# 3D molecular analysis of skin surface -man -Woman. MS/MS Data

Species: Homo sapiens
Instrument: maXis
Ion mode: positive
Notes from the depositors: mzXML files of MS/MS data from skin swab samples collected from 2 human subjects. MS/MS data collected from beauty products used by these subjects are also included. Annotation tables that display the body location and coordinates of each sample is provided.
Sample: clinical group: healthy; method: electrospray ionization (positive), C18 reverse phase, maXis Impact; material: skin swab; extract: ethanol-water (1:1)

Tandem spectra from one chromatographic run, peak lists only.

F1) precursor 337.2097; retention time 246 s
103.0559:51 129.0185:39 133.9980:84 181.0740:41 189.0272:85 198.1838:59 223.1108:55 229.2130:52 249.0615:64 265.8781:42 275.1968:78 284.8708:38 296.0731:62 301.0833:64 303.1553:39 307.0974:48 335.1444:61 335.2333:100

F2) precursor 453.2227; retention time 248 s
175.0883:16 177.1086:16 225.1099:16 235.0863:17 251.1229:17 305.1684:16 321.6980:19 323.1846:16 366.1125:19 368.8631:17 375.2659:22 377.0544:17 380.1353:17 393.2271:27 413.1391:18 429.1229:17 433.2015:25 434.2017:29 434.2418:16 448.8312:16 451.1734:33 451.2671:100

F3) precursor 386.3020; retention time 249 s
133.1056:44 144.8929:43 155.0733:48 173.0822:39 178.0765:53 186.9807:39 191.0876:42 211.0926:46 215.0811:45 223.1791:43 227.1717:43 243.1423:41 249.0960:50 252.0761:43 271.0167:50 279.0695:49 296.0974:42 309.2038:100 351.2131:58 352.2112:40 356.0987:59 369.2758:45

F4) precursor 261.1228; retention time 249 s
110.0664:57 139.9014:62 146.9966:52 170.0195:66 170.0481:34 179.1057:54 183.0395:93 202.9978:46 214.0987:100 214.1715:12 215.0695:71 221.0289:59 223.1524:61 227.1357:11 232.1782:57 253.0692:45 259.1013:68 259.1970:82

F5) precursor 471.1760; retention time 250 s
102.0663:80 115.9557:60 123.0448:68 161.1143:51 165.0892:58 168.1072:53 170.1078:67 177.1158:67 190.0602:80 201.0743:52 221.1295:51 245.1542:51 277.2143:87 372.3608:62 396.2138:48 454.1421:55 455.2593:78 456.2778:65 468.2322:55 469.2404:52 469.2810:100 469.3891:67

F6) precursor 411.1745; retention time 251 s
125.0930:70 151.0732:83 157.9922:68 173.0828:52 180.0739:56 181.0526:51 197.1122:55 197.1430:66 227.1268:60 233.0797:75 261.9790:84 263.1819:60 268.0273:56 318.9091:52 321.2127:58 330.1805:55 354.1636:70 375.2273:73 393.2879:60 397.0937:52 409.2140:70 409.2543:100

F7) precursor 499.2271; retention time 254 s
106.0819:89 116.9392:79 123.0845:89 125.0217:71 169.0478:67 178.1322:75 180.0791:76 191.1123:70 199.1262:73 201.1194:67 247.9132:65 282.1364:78 310.1248:70 367.8812:70 370.0946:76 410.8243:68 419.2449:100 424.1038:71 461.2477:73 470.8409:75 480.3061:71 488.3471:71

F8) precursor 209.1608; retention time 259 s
109.0706:29 119.0469:25 121.0704:36 125.9849:31 145.0367:28 149.0595:38 153.0880:18 166.0981:33 179.0764:38 189.0983:27 190.0107:36 192.1761:38 193.0430:40 195.1112:50 206.8322:4 207.0692:100 207.1013:23 207.1385:33

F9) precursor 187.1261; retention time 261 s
99.0510:92 127.9650:38 153.0880:26 159.1048:74 163.1160:100 170.1285:94 185.1050:75 185.1267:25

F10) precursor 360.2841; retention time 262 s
98.0592:79 133.1010:67 144.1035:81 159.0847:77 164.1189:65 165.9315:75 167.0665:88 175.1435:82 229.1738:100 232.0720:61 267.2687:70 283.1066:68 296.2922:68 301.2007:70 301.2283:75 302.9681:72 315.0895:60 317.1488:70 325.3812:67 329.1361:68 339.1433:81 358.2575:93

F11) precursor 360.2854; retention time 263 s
153.0559:78 181.1569:84 219.8144:88 221.0731:84 257.0801:63 290.0666:67 295.1935:100 298.1138:82 301.1314:86 301.1901:53 323.2271:92 324.2727:61 330.1006:78 340.1554:78 341.2243:88 341.3162:55 343.1090:73 345.1506:90 355.4153:51 356.1247:92 358.1593:65 358.2573:88

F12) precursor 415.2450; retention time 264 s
93.9297:39 97.1096:45 101.0674:34 125.0973:41 128.0730:34 149.1031:34 157.0879:39 170.1466:41 171.1016:100 181.0605:46 191.1205:34 196.1298:45 215.1773:45 227.1264:91 245.1478:34 261.1227:34 275.2592:38 340.1223:34 379.2508:37 395.2712:41 397.2257:56 413.6768:37

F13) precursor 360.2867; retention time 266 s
117.0662:62 133.0642:48 137.0909:53 167.0690:57 175.0750:41 181.0525:49 185.0129:55 204.0794:45 240.9965:62 254.1244:43 255.0929:100 265.0479:42 273.0450:51 278.0928:49 281.2112:44 283.1702:58 283.1971:53 294.1005:48 295.1046:49 315.1530:57 323.1270:53 324.1259:40

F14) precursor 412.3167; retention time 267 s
109.0976:58 119.0838:70 125.0150:68 149.0546:64 151.0755:55 153.1397:58 169.1280:72 199.0644:76 204.9902:62 209.1511:68 227.1357:59 247.7377:57 258.9950:55 321.1732:75 321.9905:59 344.2565:58 352.6931:100 360.2414:57 361.2544:66 371.0983:59 383.6974:57 388.2561:67

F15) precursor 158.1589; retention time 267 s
95.9736:90 102.0904:60 104.1395:83 106.9877:79 128.9461:79 134.1131:96 141.9377:92 141.9543:52 145.0774:85 146.1027:77 156.0794:100

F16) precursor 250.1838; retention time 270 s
95.0905:15 99.0509:15 119.0837:16 143.0090:9 163.0727:13 180.0844:20 183.0987:24 191.0820:14 199.0615:5 204.1334:11 205.1184:13 215.0927:22 219.9443:20 221.0376:24 223.1374:11 223.2831:6 230.1085:15 232.0719:4 233.1494:13 237.9016:17 248.1513:18 250.1806:100

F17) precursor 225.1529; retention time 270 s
135.0111:56 146.0450:74 172.1121:42 174.0259:43 175.1461:44 179.0579:44 185.0887:57 186.0972:59 186.9561:42 190.9967:52 192.0047:78 196.0797:47 203.1082:57 205.1298:46 207.0278:100 207.0474:46 208.0324:52 209.0126:47 210.0038:51 217.0966:63 223.1284:46 223.1522:52

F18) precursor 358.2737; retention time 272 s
119.0881:77 123.0138:89 134.1177:98 171.0965:91 217.0321:64 236.0971:80 237.0919:66 240.2309:91 253.1166:79 263.1494:80 269.9921:73 281.0877:100 281.2478:100 305.1264:100 310.6786:71 311.1489:66 312.1466:96 317.1770:79 339.1798:95 343.2639:70 344.0571:70 355.6555:89

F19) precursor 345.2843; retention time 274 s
111.1043:7 143.8861:9 146.1148:7 149.0959:10 163.0549:9 226.2169:100 227.1297:9 227.2204:13 228.2197:7 229.2430:7 248.9985:10 260.0916:9 264.0768:9 281.1411:11 287.2073:8 294.8723:9 295.1320:10 311.2437:7 327.2201:8 329.1974:7 343.1755:8 343.2677:7

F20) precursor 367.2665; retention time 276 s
100.0697:100 100.9915:77 104.9351:64 135.0089:75 145.0655:64 156.0968:57 162.0578:64 171.0304:59 177.1218:57 204.8450:68 207.1242:59 226.2219:64 259.1297:62 260.1302:65 294.1074:77 312.1538:52 329.1253:59 351.2446:62 364.2717:65 364.3553:58 365.1319:64 365.2180:98

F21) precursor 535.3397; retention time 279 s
102.0663:29 157.0954:27 175.8051:24 187.0786:25 221.1417:34 241.2468:22 245.1727:22 263.1268:27 335.1857:24 347.3354:25 359.2148:32 377.2265:24 488.2194:26 491.1700:24 493.0109:29 497.2753:26 499.1987:24 514.1871:28 515.3038:27 518.4922:45 533.2606:35 533.3034:100

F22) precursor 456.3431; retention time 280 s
109.1018:73 115.0552:49 121.0989:57 123.1154:48 144.1035:57 173.1371:56 178.7915:61 211.1393:69 226.0542:60 269.1552:48 271.1498:66 300.1929:100 359.2563:61 363.2581:56 395.7982:52 410.2396:53 413.2521:58 417.2222:57 427.0967:62 437.2199:56 437.2892:61 453.2433:82

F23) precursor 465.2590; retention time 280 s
105.0574:32 116.0649:46 133.0849:34 139.0482:29 185.0237:47 189.0983:37 238.0644:45 243.2726:59 279.1825:37 356.2638:45 357.3013:45 365.2902:39 367.2097:31 377.1802:36 380.8143:30 391.2066:34 403.2920:41 430.0507:37 436.1636:36 447.2680:32 447.4070:39 463.2600:100

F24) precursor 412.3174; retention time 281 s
119.0903:91 127.9875:94 153.1323:87 164.0807:85 191.1013:79 195.0473:92 219.0952:74 231.1483:100 249.0991:68 251.2111:77 289.1219:74 309.1618:70 313.1566:83 315.1566:74 328.0971:91 346.9611:89 351.3117:91 353.2465:74 369.2452:70 376.1838:79 379.2509:70 383.1870:83

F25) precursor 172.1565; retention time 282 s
87.0403:92 87.9543:45 98.1006:81 109.1062:89 125.1308:83 128.9823:91 129.1089:100 140.1062:83 153.0929:96 156.1366:64 170.0558:49

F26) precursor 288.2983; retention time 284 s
97.0684:54 100.0836:65 106.0849:94 124.9929:36 144.1036:81 154.9503:37 160.1382:96 168.9884:41 171.1034:50 172.9749:46 183.1204:39 188.0518:50 188.1354:43 196.0046:45 204.1421:36 232.1055:39 241.1759:41 241.2398:100 273.1966:36 273.2271:41 286.1890:46 286.2974:55

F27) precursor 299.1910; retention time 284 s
95.0886:47 147.9827:41 149.1008:28 176.1776:35 182.1602:28 183.1393:20 191.1812:40 209.1484:28 220.0478:57 221.1503:33 227.0729:20 238.0768:25 240.0892:30 240.2339:100 253.1105:46 254.1373:41 256.2578:33 257.2532:37 282.1098:43 283.2006:37 297.1597:27 297.2729:31

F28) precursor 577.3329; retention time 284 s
125.1108:33 127.0774:37 132.1179:31 151.1221:33 185.7880:42 190.1206:32 211.0927:31 221.1369:34 249.1589:36 305.1441:32 360.1020:38 371.1906:36 384.0213:32 404.2401:33 499.1414:40 535.1783:36 541.3508:32 557.3042:34 575.2589:39 575.3169:54 575.3284:62 577.3354:100

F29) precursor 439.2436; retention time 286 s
134.1224:45 153.0905:69 171.1112:64 175.1463:43 179.1431:46 212.1349:44 234.9612:47 245.0800:53 252.0920:54 261.1069:48 304.2617:49 319.1438:44 346.9464:45 353.2093:46 365.1003:48 400.1213:52 400.2050:56 419.1392:48 423.2766:48 436.3177:45 437.2097:90 437.2521:100

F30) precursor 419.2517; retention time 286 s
115.0382:53 154.9726:61 227.0189:54 227.1306:65 257.1761:58 295.1904:68 297.2424:53 303.1761:59 321.1699:64 322.6624:61 333.1706:52 334.0938:64 357.2113:58 374.2257:71 399.1824:56 399.2403:84 401.2205:52 402.2180:55 402.2898:49 416.3165:100 417.2118:94 417.2712:93

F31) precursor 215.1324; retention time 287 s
99.0866:63 105.0550:89 131.1247:100 147.0207:39 163.0703:54 171.0955:73 172.9723:75 174.9856:71 181.0954:96 213.1418:84

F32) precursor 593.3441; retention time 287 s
125.0930:37 149.0935:40 165.1250:41 193.1536:40 219.1276:58 263.0140:46 267.1711:39 321.0304:37 333.2082:41 334.1920:46 334.2465:38 345.2137:46 409.2609:39 418.2188:37 422.0327:37 517.3046:40 554.9747:53 575.3362:54 585.8904:60 591.3074:100 591.3440:59 593.3376:69

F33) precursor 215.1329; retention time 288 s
94.0571:64 113.1337:100 142.1275:89 154.0820:55 167.0974:94 175.0020:73 193.0044:56 194.0925:78 207.1185:47 213.1350:72

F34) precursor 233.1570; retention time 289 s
108.0795:43 127.0033:40 135.1153:54 158.0873:43 195.0752:41 203.1850:33 205.0245:37 210.0300:6 215.1338:35 216.1654:36 231.1484:38 233.1545:100

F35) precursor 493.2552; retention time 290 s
95.0615:53 124.0779:67 146.1004:57 175.1094:56 175.9505:49 199.1488:60 209.0361:52 213.1302:53 216.9913:52 231.2331:51 259.0177:57 273.1406:51 285.8659:50 331.1359:57 333.1633:60 377.1805:55 391.1242:63 424.1983:51 435.2334:58 457.2902:59 491.2629:82 491.3052:100

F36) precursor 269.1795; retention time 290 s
117.9248:9 133.1057:35 149.1349:42 151.1197:29 171.0982:43 181.9803:13 186.8774:26 190.1343:50 193.1675:25 196.0966:14 208.1743:29 209.1167:30 219.1041:46 223.1304:100 224.1375:28 225.8061:13 231.1272:40 239.1035:13 251.2018:26 267.0801:28 267.1549:44 267.2948:16

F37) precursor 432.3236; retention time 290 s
99.0391:82 140.8327:68 150.1378:67 151.0830:70 159.0245:82 159.1199:68 167.0717:74 169.0945:80 221.1533:79 227.1227:100 242.1473:68 249.8127:74 255.1059:65 292.1790:71 323.1881:74 368.9892:67 399.1864:65 413.2259:79 414.2684:65 414.3021:97 415.2495:80 415.3040:92

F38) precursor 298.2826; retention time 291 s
121.1011:44 135.0782:52 137.1352:36 165.0943:34 168.9599:39 177.0343:44 195.1501:40 197.1932:30 202.0377:32 205.0529:39 229.0442:63 233.1586:28 237.1349:62 254.2451:51 257.2475:50 258.2526:27 270.3029:62 278.2655:53 280.2614:100 280.3176:48 281.2780:47 282.0996:36

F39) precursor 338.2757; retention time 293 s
118.8624:75 170.9810:60 186.8038:62 204.9760:72 217.1143:100 227.0757:26 237.9201:38 279.1161:64 289.1524:70 299.0493:85 309.1548:81 321.3339:64 336.1411:94 336.2295:92

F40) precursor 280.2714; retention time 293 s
127.1154:86 134.0970:44 143.1019:77 150.0939:67 162.1693:17 165.0968:45 166.1340:82 179.1137:64 179.2149:29 189.0244:48 205.0273:100 209.1483:45 220.1451:61 221.0466:76 248.2894:15 252.2025:55 263.2335:42 265.1484:74 278.1793:39 278.2822:68

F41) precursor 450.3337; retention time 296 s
123.0757:23 129.0704:21 135.1175:27 175.9424:27 190.0271:21 234.7719:24 251.1227:19 265.1581:21 297.2521:21 301.2075:25 319.2112:25 359.0036:24 369.9951:28 384.1107:21 391.9549:25 412.2045:22 414.3103:100 415.2733:19 415.3032:28 431.2442:21 432.3131:26 433.3087:23

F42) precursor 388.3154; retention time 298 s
146.9798:75 148.1450:33 149.0280:87 238.2519:55 246.9711:20 259.2227:67 268.7121:63 279.2326:58 313.1146:82 319.1830:68 341.6917:82 342.1186:23 352.2600:62 353.2729:32 354.1750:45 371.3057:20 379.4333:15 385.6806:100 386.3453:88

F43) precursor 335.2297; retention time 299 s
119.0144:40 136.1165:60 167.0666:48 196.0381:40 221.1119:43 223.0990:45 236.9727:59 237.1412:49 244.9923:48 255.0900:46 264.2549:48 265.2004:42 271.1283:42 277.1713:44 279.2333:43 288.1146:41 299.2698:45 300.0273:53 307.1602:41 316.2846:85 317.2872:40 333.2047:100

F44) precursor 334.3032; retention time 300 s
108.1436:33 109.0998:20 138.0667:24 179.0099:28 199.1740:23 200.8599:25 205.0786:19 219.0894:31 258.9439:20 273.0146:25 275.1571:27 280.2577:23 289.1559:27 292.1823:21 292.8937:18 298.2739:24 299.2903:21 303.1379:31 313.1320:24 316.2848:100 317.2841:30 332.6766:26

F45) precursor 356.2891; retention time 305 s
103.8574:22 111.0456:27 118.0588:24 127.1042:24 156.1092:26 181.1543:23 187.9752:28 195.1745:22 196.1717:23 198.1865:32 218.0742:24 248.8573:26 273.1207:33 297.2054:100 298.2085:28 308.2247:22 312.1537:24 313.1671:22 318.1418:21 338.3411:20 348.1928:22 353.7104:21

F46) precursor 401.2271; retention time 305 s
118.9275:15 127.1087:14 171.1388:100 172.1357:15 173.1502:21 225.1516:17 231.1331:14 241.1356:22 281.1678:15 287.2267:17 289.1490:16 292.2094:16 305.1404:17 333.2031:15 340.9892:17 354.1822:15 380.2281:14 382.2806:15 382.3576:15 383.2843:17 398.7337:20 399.2737:15

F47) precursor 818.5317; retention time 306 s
111.0834:72 171.1364:100 219.0687:73 228.2678:65 319.1543:61 352.0506:64 411.6597:64 454.2225:64 477.2449:72 503.1372:62 510.2598:74 525.2799:97 600.6694:64 642.0456:66 698.3228:62 702.3411:66 758.4723:65 765.4468:72 766.5318:62 780.2570:74 815.4013:80 816.8593:73

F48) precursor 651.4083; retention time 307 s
123.0403:52 125.0996:36 155.1112:49 163.1134:37 177.1137:30 207.7834:51 216.0482:33 309.1967:34 329.1541:36 357.2787:34 375.2001:31 399.1821:32 433.3378:44 436.3215:31 441.1067:42 443.2787:33 554.3069:31 567.2971:30 598.3304:30 647.4404:36 649.2449:55 649.3574:100

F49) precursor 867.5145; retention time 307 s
120.0717:72 151.0755:72 238.0275:86 245.0731:83 316.0510:76 333.1994:76 343.1202:81 350.1041:83 379.1617:86 395.1868:86 399.1583:78 406.0543:72 417.1774:91 423.2313:95 512.5685:72 556.3303:79 578.3184:100 614.6651:76 635.3313:76 723.3688:97 723.4068:81 762.9050:74

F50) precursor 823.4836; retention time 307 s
162.1084:61 223.1315:68 245.0509:59 286.9198:57 352.2148:55 399.1742:55 425.0100:57 427.0802:55 439.2070:55 447.2596:68 507.3016:55 508.2254:62 559.4090:66 566.7285:59 637.3394:55 728.6954:73 747.6027:55 752.7809:57 776.8308:55 804.0836:77 819.4897:58 821.4388:100

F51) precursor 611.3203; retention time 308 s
125.0923:64 135.0031:67 149.1202:77 157.0904:83 163.1109:72 188.1008:64 195.1167:75 203.1197:62 238.9495:62 265.1354:64 279.8147:83 286.1316:72 309.2072:65 333.1341:71 339.2826:78 357.2036:64 397.2284:61 456.1714:72 491.9555:61 534.2856:72 604.3086:64 609.3201:100

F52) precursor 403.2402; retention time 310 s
121.1055:82 126.0609:68 145.0439:68 171.1372:79 178.0951:58 200.1441:66 267.1321:69 270.1918:61 270.2449:65 303.1588:66 325.6614:73 326.3225:61 356.2422:68 365.2258:77 370.1292:73 372.1842:55 375.6553:74 383.2845:56 393.1853:82 397.2484:65 400.2453:61 401.2252:100

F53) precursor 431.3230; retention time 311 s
132.9036:16 144.1059:21 147.0762:19 153.0535:22 175.0777:24 177.1138:23 189.0463:23 217.1407:27 221.0673:20 227.1237:17 254.2486:100 255.2585:23 259.1200:30 275.1471:20 281.0277:19 283.1635:20 343.1645:26 371.1443:23 372.2608:28 373.9637:18 385.1059:19 411.2883:19

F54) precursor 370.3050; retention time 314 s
107.0845:32 141.1233:33 164.0195:33 189.0683:39 227.1238:32 233.1617:36 237.1564:28 246.1367:32 253.2171:56 254.2484:100 268.2685:28 277.1115:30 277.2076:32 310.2160:30 311.2241:64 313.2080:50 318.2201:29 326.1535:29 337.2915:32 338.7660:33 363.9793:41 368.2790:90

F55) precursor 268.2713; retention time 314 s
108.0836:34 148.1837:60 175.9874:74 197.1905:80 225.1875:82 226.9648:88 249.9542:64 250.2595:22 251.2427:100 266.2611:68

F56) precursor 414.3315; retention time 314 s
91.0608:75 109.0997:58 120.0936:57 161.9996:72 198.1053:58 214.0871:100 215.0607:47 224.1285:54 226.0813:54 241.1466:61 268.2681:58 274.8469:57 295.1014:51 298.7948:71 300.9245:56 321.2019:50 348.2078:60 353.1980:47 355.2467:58 375.2080:54 397.2245:50 412.2797:64

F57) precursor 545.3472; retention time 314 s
175.0672:59 221.9500:52 260.2072:52 267.1126:60 279.1560:56 289.1457:63 289.9347:55 292.9413:61 303.1310:71 357.2359:68 360.1208:74 421.2849:55 441.2532:59 498.4834:57 507.5125:59 525.2025:56 526.5178:60 529.3472:56 542.1988:61 542.2975:100 542.8107:52 545.3422:91

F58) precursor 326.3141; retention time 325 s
105.0737:26 127.0705:15 127.1535:29 144.0556:34 179.7934:15 193.1231:32 209.1539:23 210.1221:36 239.1463:28 249.0990:29 266.2090:26 278.2820:32 284.2495:18 285.2702:13 292.2671:34 306.2990:47 307.2819:45 308.2943:100 309.2972:94 309.3541:37 321.2017:23 324.1791:29

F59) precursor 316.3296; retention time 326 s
121.1010:46 129.1043:6 150.0645:48 177.0025:37 243.1173:51 255.1056:13 255.2328:55 257.2493:49 268.2552:20 269.2699:65 270.2341:34 278.2156:46 284.9074:40 293.2478:51 297.2657:33 300.2859:38 301.2205:100 301.8916:23 314.0516:12 314.2562:27 314.3268:72 314.7821:23

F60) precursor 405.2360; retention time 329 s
171.0981:45 174.0969:51 192.0378:57 193.9205:42 197.2183:61 249.1776:46 261.0553:70 263.1559:48 270.2575:56 284.9512:50 290.2397:56 293.2104:46 316.2386:48 323.1808:45 329.2119:44 332.1504:46 341.2318:48 343.2050:51 363.1103:70 377.2150:49 403.2081:52 403.2372:100
